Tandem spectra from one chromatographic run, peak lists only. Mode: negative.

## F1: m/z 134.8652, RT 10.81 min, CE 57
    53.0593	4
    54.7242	4
    64.7209	4
    68.3666	4
    87.2285	4
    93.5891	5
    134.8653	100

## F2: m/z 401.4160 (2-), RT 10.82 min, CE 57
    78.9591	42
    107.0364	10
    134.0472	100
    306.4094	9
    315.4157	6
    382.7542	16
    478.7731	11
    496.7845	7

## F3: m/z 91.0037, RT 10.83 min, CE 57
    88.5837	100

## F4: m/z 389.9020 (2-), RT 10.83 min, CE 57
    55.7773	10
    60.1551	11
    62.4109	13
    63.0957	10
    78.9590	100
    92.5222	12
    93.4191	11
    109.0987	12
    110.0362	11
    111.0200	73
    123.7908	12
    257.4779	10
    273.3931	19
    294.8977	18
    324.8020	13
    367.9533	12
    382.7502	27
    478.7819	13
    486.0547	12
    618.7189	11
    629.7873	11

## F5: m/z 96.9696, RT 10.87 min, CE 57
    78.9590	100
    96.9696	12

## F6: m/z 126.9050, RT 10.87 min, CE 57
    85.1113	1
    126.9049	100

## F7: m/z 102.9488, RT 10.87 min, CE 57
    62.3499	69
    87.9252	100
    88.5654	62
    99.7755	73

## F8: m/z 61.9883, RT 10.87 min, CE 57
    61.9882	100

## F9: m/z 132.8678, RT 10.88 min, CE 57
    62.5572	3
    69.2087	3
    81.2716	3
    87.2955	4
    107.7211	3
    132.8678	100

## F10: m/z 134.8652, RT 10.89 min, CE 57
    126.9635	3
    127.0814	3
    134.8653	100

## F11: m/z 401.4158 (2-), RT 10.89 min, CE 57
    57.0010	8
    78.9590	51
    90.5153	7
    108.3078	7
    134.0471	100
    303.2213	8
    306.4104	14
    315.4142	10
    382.7535	18
    384.7762	7
    418.2220	7
    478.7697	12
    496.7867	13
    531.0875	7
    636.6175	6

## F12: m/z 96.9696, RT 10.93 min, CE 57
    78.9591	100
    96.9697	12

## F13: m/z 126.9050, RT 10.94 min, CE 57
    57.0419	1
    77.0173	1
    126.9049	100

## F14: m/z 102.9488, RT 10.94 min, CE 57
    55.7291	43
    87.9252	100
    98.0929	50
    98.1134	49

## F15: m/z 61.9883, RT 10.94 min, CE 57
    61.9883	100

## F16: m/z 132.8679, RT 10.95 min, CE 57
    51.7823	3
    56.1648	3
    56.1830	3
    63.1773	3
    69.3814	3
    74.1886	3
    115.0031	5
    118.4530	3
    128.8445	3
    132.8679	100

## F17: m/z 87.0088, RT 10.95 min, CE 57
    85.2848	100
    87.0088	99

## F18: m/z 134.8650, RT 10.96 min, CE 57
    82.3772	3
    90.9752	3
    98.1440	3
    118.4491	3
    134.8654	100

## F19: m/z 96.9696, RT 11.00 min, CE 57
    78.9590	100
    96.9696	12

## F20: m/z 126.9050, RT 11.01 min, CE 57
    58.9646	1
    72.8887	1
    97.9226	1
    126.9050	100

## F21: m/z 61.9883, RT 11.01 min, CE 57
    61.9883	100

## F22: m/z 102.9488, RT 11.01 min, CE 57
    61.1352	35
    62.2155	37
    71.6324	38
    87.9255	100

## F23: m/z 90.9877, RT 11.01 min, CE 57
    50.0077	100

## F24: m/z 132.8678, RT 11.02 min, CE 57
    50.9825	3
    81.9683	3
    115.0034	4
    132.8678	100

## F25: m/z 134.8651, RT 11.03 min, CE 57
    77.0820	3
    121.9861	3
    126.9605	3
    134.8652	100

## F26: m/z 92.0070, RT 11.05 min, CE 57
    60.9135	100

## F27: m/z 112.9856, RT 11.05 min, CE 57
    68.9957	100
    112.9866	5

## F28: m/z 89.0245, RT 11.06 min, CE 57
    80.5103	5
    89.0245	100

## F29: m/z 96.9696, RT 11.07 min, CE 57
    78.9590	100
    96.9696	12

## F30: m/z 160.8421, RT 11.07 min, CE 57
    83.9969	14
    104.9862	18
    132.9810	16
    160.8422	100

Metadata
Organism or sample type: Homo sapiens
Acquired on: Thermo Q Exactive HF hybrid Orbitrap
Preparation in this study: Cells washed in PBS, scraped, extracted in ice-cold methanol with internal lipid standards; HILIC metabolomics and lipidomics on Q Exactive HF, positive and negative mode separately, full MS-ddMS2.
Time: 4 days
Material: A549 cells
Strain: A549
Treatment: mock infection (DMEM only)
This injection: genotype: Human
Title: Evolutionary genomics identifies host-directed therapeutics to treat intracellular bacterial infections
